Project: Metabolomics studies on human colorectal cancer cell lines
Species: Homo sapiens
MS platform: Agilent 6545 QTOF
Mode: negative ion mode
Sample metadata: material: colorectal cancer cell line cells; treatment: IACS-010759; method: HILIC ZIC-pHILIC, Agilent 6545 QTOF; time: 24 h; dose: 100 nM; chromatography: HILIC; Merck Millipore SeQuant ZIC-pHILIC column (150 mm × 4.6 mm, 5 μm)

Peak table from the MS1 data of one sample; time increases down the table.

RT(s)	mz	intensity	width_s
579	281.002	4.1e3	76
580	373.083	3.4e3	60
580	494.992	3.3e3	19
581	599.155	3.0e3	53
581	321.102	2.2e3	11
582	436.109	3.2e3	5
583	84.951	8.1e3	22
583	84.963	3.8e3	21
583	339.221	2.5e3	7
583	380.997	2.3e3	17
584	193.069	2.0e3	29
585	603.987	2.7e3	16
585	95.993	2.1e3	11
585	344.999	3.9e3	108
585	134.047	2.3e3	26
586	164.034	3.5e3	47
586	389.077	2.3e3	172
586	157.050	2.2e3	79
587	394.998	4.4e3	20
587	258.940	3.2e3	51
587	189.032	2.0e3	3
587	326.031	3.3e3	132
587	247.449	3.3e3	9
587	233.038	2.7e3	37
587	250.977	2.2e3	37
588	560.899	7.4e3	11
588	418.098	4.2e3	5
588	436.110	3.2e3	4
588	471.966	2.8e3	18
589	281.003	4.5e3	12
589	139.999	2.9e3	39
591	180.050	2.2e3	7
592	234.956	2.1e3	24
593	325.205	5.2e3	68
593	130.064	7.7e3	25
593	444.997	3.1e3	14
595	560.899	7.1e3	5
595	215.128	2.3e3	26
597	985.001	5.0e3	814
597	189.035	2.5e3	14
598	120.053	5.3e3	15
600	79.958	6.6e3	30
600	250.984	2.0e3	7
600	293.196	2.5e3	44
601	352.098	8.3e3	3
602	167.021	8.6e3	27
602	339.222	2.1e3	18
604	339.982	2.7e3	28
604	168.016	6.8e3	28
604	544.992	2.8e3	20
606	494.994	3.1e3	14
606	1087.018	2.1e3	24
606	262.988	2.0e3	86
607	190.088	9.2e3	28
607	181.066	9.2e3	27
607	79.969	3.5e3	25
608	434.123	2.1e3	7
610	245.916	2.1e3	5
611	344.999	3.8e3	9
612	280.903	2.6e3	156
613	258.939	2.9e3	8
613	180.050	2.8e3	49
616	196.045	6.5e3	25
616	444.996	3.2e3	7
616	418.099	4.1e3	16
617	227.092	4.0e3	34
617	416.111	3.7e3	7
617	258.940	3.2e3	20
617	175.061	2.1e3	14
618	336.898	3.3e3	195
618	488.962	2.4e3	220
620	189.036	2.8e3	8
621	180.034	5.3e3	63
621	138.000	2.0e3	16
622	339.221	2.5e3	17
623	352.098	8.7e3	3
623	344.999	4.0e3	51
623	94.005	2.1e3	37
624	358.879	2.2e3	131
625	251.032	2.1e3	7
625	603.987	2.6e3	21
626	560.899	7.2e3	5
626	189.033	3.0e3	26
626	295.002	2.4e3	87
627	147.066	2.6e3	34
627	599.154	2.3e3	73
629	394.998	4.4e3	51
629	250.976	2.7e3	41
631	253.017	2.4e3	30
632	352.098	9.1e3	5
633	436.110	3.3e3	7
633	247.454	3.0e3	19
634	112.028	2.4e3	44
635	228.932	2.0e3	45
637	258.941	3.1e3	57
637	344.040	2.2e3	71
638	171.012	3.0e3	64
638	139.015	2.3e3	19
638	471.967	2.3e3	13
638	149.060	2.3e3	26
639	193.050	7.5e3	26
639	188.052	3.1e3	106
639	111.018	2.7e3	32
639	174.956	2.2e3	18
640	352.097	8.6e3	16
640	133.992	2.3e3	93
641	339.221	2.4e3	34
641	347.103	2.0e3	47
641	193.067	3.7e3	31
642	411.089	2.3e3	89
643	560.899	6.9e3	7
643	189.034	3.0e3	8
643	320.895	2.5e3	208
643	373.082	3.1e3	37
643	353.100	2.2e3	4
643	102.056	2.1e3	9
644	188.039	4.8e3	5
647	116.049	2.7e3	26
648	544.991	2.6e3	7
648	391.093	2.4e3	57
649	247.458	3.0e3	6
650	380.998	2.1e3	27
650	98.025	2.7e3	26
650	95.992	2.0e3	60
651	233.039	2.0e3	30
652	138.000	2.9e3	18
652	116.035	5.8e3	23
652	394.998	4.4e3	13
652	344.098	3.0e3	23
653	74.025	3.2e3	17
653	247.454	2.9e3	5
653	199.037	2.0e3	27
654	74.036	2.1e3	22
654	192.002	2.2e3	21
655	436.109	2.6e3	5
656	560.900	7.0e3	11
656	258.079	2.4e3	17
657	165.090	7.3e3	24
657	204.064	4.3e3	26
658	270.995	7.3e3	28
658	114.024	4.2e3	25
658	281.003	4.1e3	185
658	352.134	3.3e3	18
658	115.034	8.8e3	20
658	289.005	4.8e3	14
658	287.990	3.4e3	28
658	135.031	2.5e3	24
658	1108.043	2.1e3	19
659	250.979	2.4e3	10
659	269.998	2.2e3	20
660	133.031	2.9e3	25
660	237.005	2.4e3	18
660	192.998	7.5e3	26
660	120.053	5.0e3	22
660	173.958	2.2e3	100
661	351.154	6.9e3	20
661	193.014	4.4e3	22
661	338.058	4.0e3	24
661	147.060	3.8e3	24
661	544.993	2.3e3	5
661	91.029	2.1e3	21
662	269.979	4.7e3	24
662	261.098	3.6e3	21
662	338.036	8.3e3	28
662	90.040	4.1e3	19
663	90.027	7.7e3	27
663	188.092	2.4e3	12
664	189.046	4.1e3	23
664	204.082	2.8e3	27
664	211.009	2.2e3	32
664	221.012	8.7e3	10
664	221.030	4.3e3	24
664	87.008	2.2e3	42
664	438.965	2.2e3	78
665	147.046	7.6e3	25
665	239.158	4.1e3	26
665	311.188	3.3e3	41
665	114.037	2.5e3	20
665	329.115	2.3e3	39
665	250.975	2.1e3	5
666	272.977	2.0e3	16
666	560.899	7.1e3	7
666	102.056	2.9e3	33
667	289.004	4.3e3	10
667	223.039	3.1e3	20
668	298.913	2.6e3	132
668	191.018	2.2e3	110
669	435.106	7.8e3	12
669	139.014	2.0e3	39
669	352.132	2.8e3	5
669	469.948	2.2e3	7
669	96.990	2.1e3	11
669	320.011	2.1e3	20
670	189.075	3.3e3	21
670	269.997	2.1e3	7
671	494.993	3.1e3	6
671	171.013	2.7e3	24
672	293.196	2.1e3	11
673	331.001	3.0e3	36
673	138.000	2.9e3	37
